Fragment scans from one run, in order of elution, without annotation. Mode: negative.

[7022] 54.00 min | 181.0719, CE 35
70.9558	6
89.0187	30
101.0004	41
112.9668	11
118.9063	35
130.9388	15
143.0204	11
149.0555	9
161.0203	8
163.0401	100

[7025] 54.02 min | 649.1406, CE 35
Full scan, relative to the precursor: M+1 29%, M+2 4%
313.1908	7
473.3173	10
587.3121	3
588.1948	7
589.2452	6
605.2038	100
606.2425	4
607.1846	3
630.3591	3
631.3627	5

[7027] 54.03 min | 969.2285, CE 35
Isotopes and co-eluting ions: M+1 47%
291.1342	38
366.9886	47
631.4915	36
658.9926	19
825.3348	20
841.6749	29
880.8263	100
883.1960	17
925.1557	48
951.5912	35

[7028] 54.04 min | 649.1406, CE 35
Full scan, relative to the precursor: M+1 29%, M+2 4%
314.1798	46
473.3466	100
474.4376	43
517.5529	20
560.3637	19
588.3710	22
605.5447	28
606.3921	75
631.5293	38
632.3022	39

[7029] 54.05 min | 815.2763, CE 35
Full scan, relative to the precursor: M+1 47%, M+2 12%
343.0723	11
507.2084	100
545.2108	6
549.2249	52
573.2199	8
587.2476	18
591.2307	13
605.2833	6
633.2415	7
651.1116	10

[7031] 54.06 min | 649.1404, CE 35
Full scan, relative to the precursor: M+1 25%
313.1597	5
473.4650	6
587.1892	3
588.2315	9
589.3093	4
605.1927	100
606.3174	5
617.2357	5
630.4041	4
631.3936	3

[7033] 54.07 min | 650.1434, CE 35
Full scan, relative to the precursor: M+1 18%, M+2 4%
356.1964	19
473.4362	100
474.2806	31
590.2183	24
605.5744	22
606.2493	45
613.9031	38
618.3357	26
631.2905	39
632.2961	23

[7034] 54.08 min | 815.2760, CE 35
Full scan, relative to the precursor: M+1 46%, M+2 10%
343.1700	9
489.3051	6
507.2004	100
545.1779	4
549.1835	49
587.2087	23
591.1912	13
605.2010	4
633.2290	5
651.3249	6

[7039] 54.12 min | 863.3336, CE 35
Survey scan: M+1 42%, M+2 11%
257.2802	2
269.1673	37
317.2936	7
545.1326	100
563.1832	50
593.2530	14
803.3254	37
819.2137	3
844.7755	4
845.3983	42

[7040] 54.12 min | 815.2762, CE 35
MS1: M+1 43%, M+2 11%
343.1417	18
507.1840	93
508.2618	100
549.1893	40
550.1603	58
587.2160	16
588.3546	15
591.1576	14
592.2162	20
652.2265	8

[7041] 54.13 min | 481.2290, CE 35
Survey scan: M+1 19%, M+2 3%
157.0268	12
174.9799	32
305.2467	73
349.2527	13
400.7797	12
419.3836	27
421.1180	72
435.2177	10
437.2359	21
463.2186	100

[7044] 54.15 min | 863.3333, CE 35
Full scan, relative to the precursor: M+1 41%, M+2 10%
269.1287	39
317.2491	5
431.1748	3
545.2009	100
563.1443	51
593.4186	14
743.3719	3
803.1968	36
827.2246	2
845.2513	50

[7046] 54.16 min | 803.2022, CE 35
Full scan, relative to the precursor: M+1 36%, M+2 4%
545.2441	11
563.3852	5
587.2736	32
605.2739	30
659.3881	14
740.6645	5
741.4073	4
758.5085	11
759.2651	100
785.2344	9

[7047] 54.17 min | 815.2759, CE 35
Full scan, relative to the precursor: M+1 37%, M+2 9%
343.0855	14
507.1492	99
508.1915	100
545.1923	12
549.2048	52
550.2038	65
591.2505	15
592.1317	20
615.2346	11
652.2509	13

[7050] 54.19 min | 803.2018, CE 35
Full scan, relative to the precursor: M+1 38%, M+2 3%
545.1776	5
563.2370	5
587.1910	65
597.3235	8
605.1933	30
659.4338	16
729.4059	9
757.2352	5
759.2673	100
785.3105	12

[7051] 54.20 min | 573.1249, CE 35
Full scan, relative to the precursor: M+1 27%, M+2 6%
487.2542	4
529.1171	100

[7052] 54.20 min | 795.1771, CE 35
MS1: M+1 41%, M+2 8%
619.3388	3
651.2284	3
750.2526	9
751.1703	100
763.6597	3
776.6840	3
777.3896	2

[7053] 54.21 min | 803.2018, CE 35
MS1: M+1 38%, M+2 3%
587.1630	7
588.2895	5
605.2636	3
606.4543	4
660.5455	4
760.5497	7
761.2303	100
763.3301	4
786.3405	5
787.3369	4

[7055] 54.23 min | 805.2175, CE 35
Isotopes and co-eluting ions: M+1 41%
587.2692	6
605.2457	3
761.1263	100

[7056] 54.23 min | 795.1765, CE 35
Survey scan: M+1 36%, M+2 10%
619.4473	3
651.2444	6
708.1331	2
709.0330	3
751.1307	100
777.1959	5

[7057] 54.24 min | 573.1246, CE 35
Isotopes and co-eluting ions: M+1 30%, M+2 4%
487.1555	3
529.1281	100

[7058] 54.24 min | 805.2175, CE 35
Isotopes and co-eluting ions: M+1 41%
269.1048	4
587.3689	3
588.2368	3
589.1992	2
629.2613	2
745.3542	2
761.3107	21
762.2232	100
763.4023	4
787.5332	4

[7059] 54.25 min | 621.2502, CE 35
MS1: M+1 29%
561.2858	18
603.2187	100

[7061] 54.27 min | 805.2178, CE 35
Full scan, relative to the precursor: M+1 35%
629.5441	2
630.4702	2
761.2991	22
762.2006	100

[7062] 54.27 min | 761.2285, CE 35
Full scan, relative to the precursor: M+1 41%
269.1081	7
587.2129	100
588.1702	4
605.1932	40
606.2098	2

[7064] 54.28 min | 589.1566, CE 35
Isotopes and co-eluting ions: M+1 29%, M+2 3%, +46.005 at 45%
253.0743	49
269.0864	9
270.1489	8
295.1166	7
472.1497	4
529.1177	100
545.2386	11
546.3947	18
547.1204	56
571.3011	2

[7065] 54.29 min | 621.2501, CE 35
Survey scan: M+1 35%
561.3691	16
603.2832	100

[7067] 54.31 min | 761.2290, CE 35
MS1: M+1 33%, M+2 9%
269.1641	8
587.1744	100
605.1785	39
701.2704	2

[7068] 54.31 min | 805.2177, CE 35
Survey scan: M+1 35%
541.5156	5
661.3239	7
745.7506	4
747.1346	6
759.3726	12
761.3837	8
762.6609	24
763.3492	100
775.3107	5
789.2137	16

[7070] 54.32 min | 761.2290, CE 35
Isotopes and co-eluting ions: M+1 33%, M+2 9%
269.0712	8
270.1354	4
587.1347	59
588.1871	100
605.1412	23
606.2286	41

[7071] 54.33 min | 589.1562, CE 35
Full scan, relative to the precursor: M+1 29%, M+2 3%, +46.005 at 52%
253.1140	58
269.0310	18
270.1657	15
295.1334	7
469.2474	4
529.0784	100
545.2918	18
546.3062	16
547.1307	83
570.1706	4

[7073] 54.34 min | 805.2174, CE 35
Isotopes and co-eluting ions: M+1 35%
589.2628	6
603.1700	4
631.5757	10
745.2834	6
757.2031	5
759.2775	6
761.3823	7
763.1528	100
785.0067	4
789.3631	18

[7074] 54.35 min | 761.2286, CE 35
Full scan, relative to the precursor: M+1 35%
269.0669	9
587.2490	100
588.1759	50
605.1863	36
606.1773	20

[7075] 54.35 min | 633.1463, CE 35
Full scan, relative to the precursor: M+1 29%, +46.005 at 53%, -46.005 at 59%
269.1041	3
471.2648	3
501.3301	2
545.2355	100
547.2027	2
563.2545	6
589.3896	4
611.1130	6
615.1004	3

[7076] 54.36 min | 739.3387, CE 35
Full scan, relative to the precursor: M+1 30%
695.3340	100

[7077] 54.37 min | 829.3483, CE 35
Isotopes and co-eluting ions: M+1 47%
587.2755	3
685.4937	2
743.3477	3
785.3420	100
799.4823	2
811.1452	2

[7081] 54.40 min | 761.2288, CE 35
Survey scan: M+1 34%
269.0910	7
270.1146	4
587.2526	31
588.2204	100
589.1895	55
605.3704	15
606.1791	33
607.1708	22
745.2723	2

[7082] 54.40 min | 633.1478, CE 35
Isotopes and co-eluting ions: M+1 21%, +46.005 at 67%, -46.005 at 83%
269.1636	3
545.1756	100
563.1071	7

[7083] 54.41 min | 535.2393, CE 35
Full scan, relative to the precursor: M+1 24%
175.0498	27
317.2735	43
391.4407	19
417.3083	12
431.2493	100
449.1480	22
473.3719	13
475.3748	70
493.4906	34
517.3326	52

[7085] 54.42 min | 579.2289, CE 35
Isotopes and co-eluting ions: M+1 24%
285.1409	3
532.2775	2
533.4490	3
535.3365	100

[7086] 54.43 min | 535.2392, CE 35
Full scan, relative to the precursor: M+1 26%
174.9600	10
317.2932	52
391.3494	18
417.3203	18
431.3420	100
449.3607	11
475.1983	60
493.4116	26
505.3083	12
517.3362	42

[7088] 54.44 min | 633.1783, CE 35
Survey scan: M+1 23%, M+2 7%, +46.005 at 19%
269.1312	3
545.1290	100
563.2321	5

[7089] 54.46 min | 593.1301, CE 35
269.0804	4
284.2137	10
285.0504	100
299.0818	6
307.1675	3
399.1727	9
447.1409	15
545.2856	2
581.1600	2
587.2189	14

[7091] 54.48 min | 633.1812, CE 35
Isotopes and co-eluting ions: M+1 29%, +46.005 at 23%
269.1462	2
545.1599	100
563.3095	5

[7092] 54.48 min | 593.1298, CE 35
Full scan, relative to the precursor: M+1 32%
257.1452	3
284.2195	7
285.1271	100
299.1716	7
307.2656	3
399.1678	7
417.1619	3
447.1781	15
545.2024	3
587.1895	14

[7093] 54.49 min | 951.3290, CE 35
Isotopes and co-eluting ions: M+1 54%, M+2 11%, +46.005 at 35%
284.0664	5
295.2203	4
299.1964	8
354.8901	11
397.2144	10
426.9476	3
433.1927	100
775.5902	4
891.3579	5
907.1736	3

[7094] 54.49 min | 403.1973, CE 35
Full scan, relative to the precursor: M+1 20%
241.1962	18
249.0331	100

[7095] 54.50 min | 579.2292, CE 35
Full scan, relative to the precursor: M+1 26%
436.2480	2
519.6655	2
533.7947	3
535.5162	30
536.3502	100
561.4600	3
562.4216	5

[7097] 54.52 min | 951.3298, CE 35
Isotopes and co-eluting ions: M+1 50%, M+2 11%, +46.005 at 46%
283.2585	3
284.0895	5
299.1057	11
355.1050	19
397.2750	9
427.0200	4
433.2612	100
587.2441	4
775.3030	9
817.3156	4

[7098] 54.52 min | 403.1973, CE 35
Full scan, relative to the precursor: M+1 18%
241.1682	12
249.0639	100
359.2527	3

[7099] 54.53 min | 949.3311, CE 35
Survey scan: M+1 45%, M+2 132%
283.2834	4
415.2814	6
545.4685	5
587.2442	100
589.3298	4
605.1990	72
889.3336	38
905.4379	12
931.2014	31
933.1068	4

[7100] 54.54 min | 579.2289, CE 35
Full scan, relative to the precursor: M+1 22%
399.2542	3
535.4726	24
536.3093	100
558.1354	2
561.3758	3

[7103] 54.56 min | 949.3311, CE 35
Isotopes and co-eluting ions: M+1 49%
269.0346	5
473.4725	5
587.2532	100
605.1555	57
655.5655	4
801.2206	3
889.4168	32
905.3480	5
907.4130	3
931.2728	53

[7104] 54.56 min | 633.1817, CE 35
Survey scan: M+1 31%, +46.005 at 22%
545.1523	40
546.1890	100
563.1573	2
564.2726	5

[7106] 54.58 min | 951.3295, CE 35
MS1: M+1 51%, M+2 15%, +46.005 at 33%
284.0795	7
299.1943	12
300.0356	8
354.9551	12
397.3607	18
398.4176	7
433.2730	69
434.1860	100
776.1809	8
934.5651	9

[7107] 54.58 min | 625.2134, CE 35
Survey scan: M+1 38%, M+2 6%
181.1744	4
225.0971	9
285.1055	7
373.1570	3
399.1374	100
417.2263	15
493.3108	3
580.5412	7
581.2645	48
607.2332	17

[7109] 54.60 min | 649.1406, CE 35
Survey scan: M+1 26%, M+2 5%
313.2050	6
586.9451	3
588.2198	9
589.3082	5
603.2600	2
605.1080	100
606.2156	9
607.3392	3
617.3554	2
631.3394	9

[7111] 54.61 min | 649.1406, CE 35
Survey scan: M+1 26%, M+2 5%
313.1125	19
587.2348	16
589.8912	17
605.2018	44
606.2312	100
608.3393	22
617.4330	18
628.1824	15
631.4866	27
632.3395	82

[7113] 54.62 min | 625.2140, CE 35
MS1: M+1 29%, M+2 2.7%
181.1555	4
225.0312	6
285.1173	6
399.2125	100
417.2542	14
449.3236	4
580.2105	4
581.3278	49
606.6661	6
607.3651	12

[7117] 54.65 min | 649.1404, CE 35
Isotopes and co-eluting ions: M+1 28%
317.2013	19
362.2691	18
588.0045	21
604.6731	18
605.6558	70
606.2877	100
618.2180	21
627.8336	23
631.3228	35
632.3727	67

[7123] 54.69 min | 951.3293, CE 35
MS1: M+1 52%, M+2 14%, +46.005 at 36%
284.1417	10
295.3132	9
299.0538	13
300.1464	11
355.0853	10
397.2309	11
398.3099	14
433.1763	96
434.2287	100
908.0597	17

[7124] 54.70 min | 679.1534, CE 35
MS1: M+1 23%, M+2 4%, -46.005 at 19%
503.3246	37
515.2597	5
603.1163	2
619.2795	3
629.4549	3
635.1551	100
646.2120	4
647.2886	12
660.3471	4
661.3044	17

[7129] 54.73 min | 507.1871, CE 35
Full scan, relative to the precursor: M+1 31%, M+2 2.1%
155.0481	15
162.9754	86
199.1567	100
223.0602	12
241.0558	59
253.1394	15
255.0146	9
279.3444	9
283.1619	69
343.1799	95

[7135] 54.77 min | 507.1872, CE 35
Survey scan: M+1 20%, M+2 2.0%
155.1012	13
163.0941	67
199.1454	100
213.1379	5
241.1223	37
253.0903	12
283.1455	46
343.1714	72
344.3374	5
461.0890	5

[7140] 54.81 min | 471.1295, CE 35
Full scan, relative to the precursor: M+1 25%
145.1276	4
163.0316	59
307.0901	100
325.0741	2
369.1414	2
427.2131	52
453.3117	2

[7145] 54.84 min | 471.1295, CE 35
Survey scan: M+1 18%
145.0036	4
163.0493	61
289.1109	2
307.1956	100
427.1745	58

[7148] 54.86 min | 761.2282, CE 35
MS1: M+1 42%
269.1567	22
527.2654	4
545.2956	7
563.2733	6
587.1569	99
588.2022	4
605.1030	23
701.1289	43
719.2396	100
743.3004	2

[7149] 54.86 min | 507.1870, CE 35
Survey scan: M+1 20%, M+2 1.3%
163.0007	82
164.0862	34
199.0359	100
200.1276	50
241.0881	28
242.2163	29
283.0743	41
284.0800	44
343.1731	54
344.1740	70

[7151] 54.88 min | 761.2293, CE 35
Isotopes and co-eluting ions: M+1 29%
269.1743	25
527.2491	3
545.2059	6
563.2298	4
587.1700	97
588.2191	2
605.2490	21
701.1901	40
719.2018	100

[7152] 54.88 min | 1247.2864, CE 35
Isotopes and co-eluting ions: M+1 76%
461.2610	6
577.3542	7
893.1475	11
953.2882	8
961.0759	18
1007.4438	9
1036.0273	27
1131.6538	10
1202.6848	18
1203.3303	100

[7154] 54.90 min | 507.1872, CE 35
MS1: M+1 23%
163.0389	85
164.1421	38
199.0515	100
200.1316	55
241.1302	25
242.2038	20
283.1312	39
284.2278	38
343.1067	56
344.1082	58

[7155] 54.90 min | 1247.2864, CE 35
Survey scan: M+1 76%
607.7068	12
621.4952	16
624.2437	17
729.3622	18
961.7825	18
1187.0276	13
1188.8773	32
1204.2030	100
1218.3208	97
1232.0051	24

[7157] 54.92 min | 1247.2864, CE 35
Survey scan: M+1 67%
619.3137	8
709.3318	12
832.3410	10
961.9752	12
1019.1096	11
1035.8969	8
1161.2976	13
1203.2405	100
1220.4287	14
1229.2468	24

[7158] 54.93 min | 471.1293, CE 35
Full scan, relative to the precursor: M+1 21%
145.0675	5
146.1089	3
162.9668	63
164.0918	33
269.1808	3
290.2378	3
307.1061	69
308.1957	100
427.2681	11
428.3002	80

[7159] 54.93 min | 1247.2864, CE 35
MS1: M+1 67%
448.3891	8
517.4128	22
705.5974	7
738.0099	9
1071.4292	14
1161.7264	17
1200.5671	9
1204.3105	100
1229.1689	8
1230.4841	20

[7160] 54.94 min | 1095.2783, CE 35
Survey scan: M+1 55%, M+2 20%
563.4647	10
587.2118	10
865.4290	11
919.3586	100
930.6637	7
933.2933	7
961.0646	9
971.0214	9
971.6770	8
1051.3689	13

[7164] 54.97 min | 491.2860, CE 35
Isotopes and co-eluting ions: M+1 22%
287.2775	4
431.3168	85
449.3446	100

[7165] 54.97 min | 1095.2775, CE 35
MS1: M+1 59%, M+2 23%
527.2451	24
604.2161	14
661.0885	16
919.2614	100
933.2000	16
1033.3275	24
1050.7574	85
1051.5541	32
1076.5952	41
1077.3171	53

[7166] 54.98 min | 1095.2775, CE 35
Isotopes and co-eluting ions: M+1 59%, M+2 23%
663.9566	36
686.5834	21
721.0745	13
920.3492	100
975.5068	28
987.0735	18
1004.7914	12
1024.4697	15
1051.9132	80
1077.5337	23

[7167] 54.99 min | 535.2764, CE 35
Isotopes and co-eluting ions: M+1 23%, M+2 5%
289.0070	3
373.2071	6
431.2292	4
459.2250	3
473.3111	2
475.4464	25
489.2250	3
491.3636	100
493.0229	14
517.2814	13

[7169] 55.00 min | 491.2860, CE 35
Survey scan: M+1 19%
287.3322	5
431.3580	95
449.2975	100

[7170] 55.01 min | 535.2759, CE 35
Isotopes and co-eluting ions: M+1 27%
372.2818	3
475.2860	19
489.2177	3
491.3128	100
493.2891	18
517.2403	8

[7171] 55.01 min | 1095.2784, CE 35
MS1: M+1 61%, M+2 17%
505.4182	23
681.5990	28
801.2318	58
817.4247	25
902.2451	23
919.2902	34
920.5480	100
961.3175	38
1042.6250	35
1052.3866	66

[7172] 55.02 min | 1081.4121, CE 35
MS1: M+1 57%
493.3752	14
545.2780	11
587.2450	9
605.3010	9
731.6484	16
874.9060	12
905.2919	47
1021.4215	15
1037.4065	100
1063.1234	18

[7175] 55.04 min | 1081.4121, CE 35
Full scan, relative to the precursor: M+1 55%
545.4257	30
563.1180	26
587.3439	21
736.2034	18
905.2726	61
940.8898	19
947.1996	19
1021.2424	21
1037.3921	100
1063.5812	30

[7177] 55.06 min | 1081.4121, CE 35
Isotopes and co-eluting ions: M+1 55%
545.2509	41
563.0509	27
606.3878	21
781.9584	24
905.9374	33
906.6471	33
917.7640	17
994.3190	21
996.1721	19
1038.3193	100

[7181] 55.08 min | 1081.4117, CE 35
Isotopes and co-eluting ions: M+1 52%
588.2258	27
694.3327	19
769.3264	15
906.4587	40
938.1396	14
956.4292	15
1038.2639	100
1051.9330	16
1062.2166	38
1064.1434	49

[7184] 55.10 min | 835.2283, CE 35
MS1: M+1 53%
791.1967	100

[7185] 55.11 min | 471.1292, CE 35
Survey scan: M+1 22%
163.0249	34
164.0657	20
164.9983	13
268.1979	17
269.1454	28
307.0576	30
308.1274	44
309.1796	100
327.0851	78
429.1930	64

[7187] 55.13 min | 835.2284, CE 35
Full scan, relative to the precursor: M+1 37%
791.2233	100

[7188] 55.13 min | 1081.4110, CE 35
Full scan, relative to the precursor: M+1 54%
593.0651	22
605.0197	20
633.3438	41
774.9615	34
783.1577	41
873.1892	21
923.2603	44
997.1362	61
1039.3362	100
1065.0035	43

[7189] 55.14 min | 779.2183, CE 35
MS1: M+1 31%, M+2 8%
265.1876	9
325.1897	11
327.1696	100
451.1213	10
469.2254	23
615.0973	7
635.0651	40
734.5779	9
735.3564	12
761.2495	9

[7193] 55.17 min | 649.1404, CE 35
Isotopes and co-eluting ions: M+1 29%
473.3533	5
573.2526	3
587.3291	3
588.2843	3
589.3013	5
604.5796	14
605.2719	100
606.2860	3
630.3776	3
631.3369	7

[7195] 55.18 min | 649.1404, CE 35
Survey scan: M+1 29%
284.0639	14
473.5419	98
474.5357	36
588.2796	16
590.1651	26
605.4662	33
606.2708	100
617.2214	22
631.4601	24
632.2492	23

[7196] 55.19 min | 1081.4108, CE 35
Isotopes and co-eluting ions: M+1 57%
314.3104	29
449.4002	35
565.4178	29
775.5717	19
907.1342	33
992.8656	22
997.0042	100
1039.1920	61
1052.6168	23
1053.2487	34

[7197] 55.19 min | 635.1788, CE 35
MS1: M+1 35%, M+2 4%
265.1235	11
284.1600	8
299.0285	44
325.2063	21
327.1296	100
471.1700	9
575.1821	9
591.3008	10
593.2581	13
617.2028	9

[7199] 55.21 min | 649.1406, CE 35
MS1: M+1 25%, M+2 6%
473.3558	3
587.0452	2
588.3217	3
589.2729	4
605.1741	100
606.3710	2
616.7118	3
631.2744	5

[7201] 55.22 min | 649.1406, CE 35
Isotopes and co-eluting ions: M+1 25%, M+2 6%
473.3923	50
474.4847	17
524.2835	16
574.2763	15
589.8041	16
605.1146	39
606.2168	100
622.3283	15
627.8231	21
632.2324	43

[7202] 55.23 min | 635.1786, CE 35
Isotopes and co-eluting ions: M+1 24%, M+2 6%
265.1199	14
284.0700	7
299.1018	39
309.0588	6
325.0737	18
327.1304	100
575.2226	9
591.2845	8
593.1758	9
617.2707	8

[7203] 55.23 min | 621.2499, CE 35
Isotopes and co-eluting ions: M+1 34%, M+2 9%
271.2261	2
541.3073	7
559.3060	12
577.3196	6
585.1602	20
587.5557	3
588.3183	6
599.6342	2
603.1845	100

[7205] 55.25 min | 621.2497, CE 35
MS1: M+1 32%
441.3433	2
541.2817	7
559.3137	11
573.2424	3
577.2706	6
585.2198	19
587.6311	3
588.2792	8
603.2148	100

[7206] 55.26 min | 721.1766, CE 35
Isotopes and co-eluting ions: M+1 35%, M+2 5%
546.2767	3
623.1602	6
675.2191	2
676.4705	8
677.2211	100
702.3569	3
703.2818	3

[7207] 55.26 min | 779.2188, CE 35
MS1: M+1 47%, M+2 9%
265.0516	6
325.2137	9
327.1332	100
469.2094	34
573.2544	11
615.3550	9
617.1638	15
635.1968	51
735.2595	18
761.4160	10

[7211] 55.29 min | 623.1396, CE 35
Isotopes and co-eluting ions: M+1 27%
284.2737	13
285.1796	46
299.0702	64
315.2203	33
323.1268	100
399.1075	14
417.1702	31
579.1320	67
604.2062	84
605.2905	62

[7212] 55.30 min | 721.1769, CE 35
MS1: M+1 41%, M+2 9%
367.2159	2
623.2410	5
677.0953	100
698.4625	4

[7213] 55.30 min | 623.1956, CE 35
285.1466	49
299.1126	69
315.1826	30
323.1460	100
399.1675	17
417.2120	40
579.2153	81
586.2484	11
604.2828	51
605.2336	66

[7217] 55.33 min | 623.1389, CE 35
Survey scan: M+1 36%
285.1347	48
299.1276	52
315.0767	35
323.1343	96
399.2170	17
417.1488	51
579.2715	100
586.2800	14
604.2401	72
605.2772	72

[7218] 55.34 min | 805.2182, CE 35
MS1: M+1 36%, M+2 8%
563.2098	8
661.4549	8
761.2068	100
786.2037	3
787.3292	6

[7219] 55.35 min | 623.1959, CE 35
285.0871	43
299.1169	55
315.0773	23
323.1377	94
399.2599	16
417.0954	47
461.1075	9
579.2925	100
604.3809	61
605.2299	61

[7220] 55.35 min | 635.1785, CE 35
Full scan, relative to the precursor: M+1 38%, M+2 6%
265.2556	16
299.1067	31
300.0139	38
325.1928	20
326.2991	18
327.1732	85
328.0728	100
592.2990	15
594.0942	16
618.2485	21

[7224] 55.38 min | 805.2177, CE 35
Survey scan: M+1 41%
563.2794	2
661.4509	3
743.1948	2
761.2228	100
787.2999	3

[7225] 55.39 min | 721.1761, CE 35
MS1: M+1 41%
457.2437	3
545.3412	4
546.4927	7
614.8082	4
632.4930	4
675.6580	6
677.3495	29
678.2309	100
691.2187	4
703.4921	12

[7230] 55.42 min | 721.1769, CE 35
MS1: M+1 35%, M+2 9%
545.3290	5
547.2985	6
631.5253	4
634.5026	4
635.3323	3
675.9395	10
677.4354	44
678.2269	100
690.7028	4
703.2675	7

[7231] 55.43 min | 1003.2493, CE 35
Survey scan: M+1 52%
397.2153	27
417.2577	18
817.1418	12
827.4542	16
917.7113	25
928.4830	14
939.6766	15
959.1653	100
964.6318	14
970.4851	18

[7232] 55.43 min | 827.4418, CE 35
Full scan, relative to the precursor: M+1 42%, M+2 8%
389.1330	15
451.1535	94
525.4924	8
547.1984	10
587.2558	9
651.4421	8
753.3971	8
783.0814	100
795.3640	10
809.2747	26

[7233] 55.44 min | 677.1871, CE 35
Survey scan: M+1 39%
265.2215	5
327.1904	100
367.1056	15
501.3071	8
513.1533	8
601.2972	11
632.5573	5
633.2277	12
645.2289	16
659.4125	5

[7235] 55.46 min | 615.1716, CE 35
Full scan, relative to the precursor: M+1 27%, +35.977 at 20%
307.0332	14
349.2401	6
425.0507	24
427.2747	100
469.2464	94
471.1497	44
509.2838	32
513.0479	7
553.0529	6
571.2674	24

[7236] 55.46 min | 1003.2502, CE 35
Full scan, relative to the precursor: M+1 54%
823.4205	36
827.3055	38
913.1991	41
915.3599	53
916.9677	36
921.4408	34
958.7917	87
959.3972	100
964.6095	48
985.5311	51

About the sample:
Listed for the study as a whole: Petroselinum crispum, blank sample
Acquired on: LTQ-FT (Thermo Fisher Scientific)
Run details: treatment: greenhouse grown, 15N labeled; cultivar: Paramount; tissue: shoot
Title: LC-MS analysis of parsley
Repository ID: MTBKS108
